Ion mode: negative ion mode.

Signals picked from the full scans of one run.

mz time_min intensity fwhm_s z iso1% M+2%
887.682 17.04 2.2e2 26 - - -
112.986 17.04 1.5e2 96 - - -
915.679 17.04 1.2e2 8 1 66 -
669.506 17.04 1.0e2 11 - - -
684.509 17.04 1.0e2 5 - - -
1147.854 17.04 9.5e1 26 - - -
452.328 17.04 9.4e1 6 - - -
873.667 17.04 9.2e1 16 1 80 -
1103.837 17.04 6.3e1 18 1 63 -
965.789 17.05 6.5e2 61 1 73 27
1119.862 17.05 5.9e2 59 1 78 41
1133.856 17.05 3.5e2 18 1 85 40
1107.854 17.05 1.2e2 31 1 40 -
915.669 17.05 1.1e2 16 1 74 -
951.769 17.05 9.3e1 25 1 84 -
816.585 17.05 5.9e1 4 - - -
979.774 17.06 3.2e2 59 1 77 45
585.355 17.06 1.8e2 3 - - -
1089.823 17.06 9.6e1 41 1 96 100
1090.820 17.06 9.0e1 18 1 106 -
815.599 17.06 7.9e1 6 1 61 -
889.676 17.06 6.6e1 7 - - -
465.322 17.06 3.5e3 3 - - -
466.335 17.06 1.6e3 4 1 26 -
565.259 17.06 1.1e2 3 1 36 -
452.406 17.07 6.5e1 2 - - -
1148.855 17.08 6.5e1 19 - - -
479.313 17.09 8.6e2 3 1 34 10
699.495 17.12 2.4e2 5 1 49 20
1135.850 17.13 1.2e2 4 - - -
697.508 17.14 2.2e2 6 1 51 -
859.590 17.14 6.7e1 6 - - -
573.424 17.15 7.6e1 5 - - -
805.617 17.16 1.0e2 30 - - -
585.372 17.16 6.1e1 4 - - -
481.331 17.17 1.2e2 9 1 41 19
571.375 17.17 9.4e1 5 - - -
859.571 17.17 6.2e1 7 - - -
451.348 17.20 1.0e3 3 1 35 7
599.375 17.20 8.0e1 4 - - -
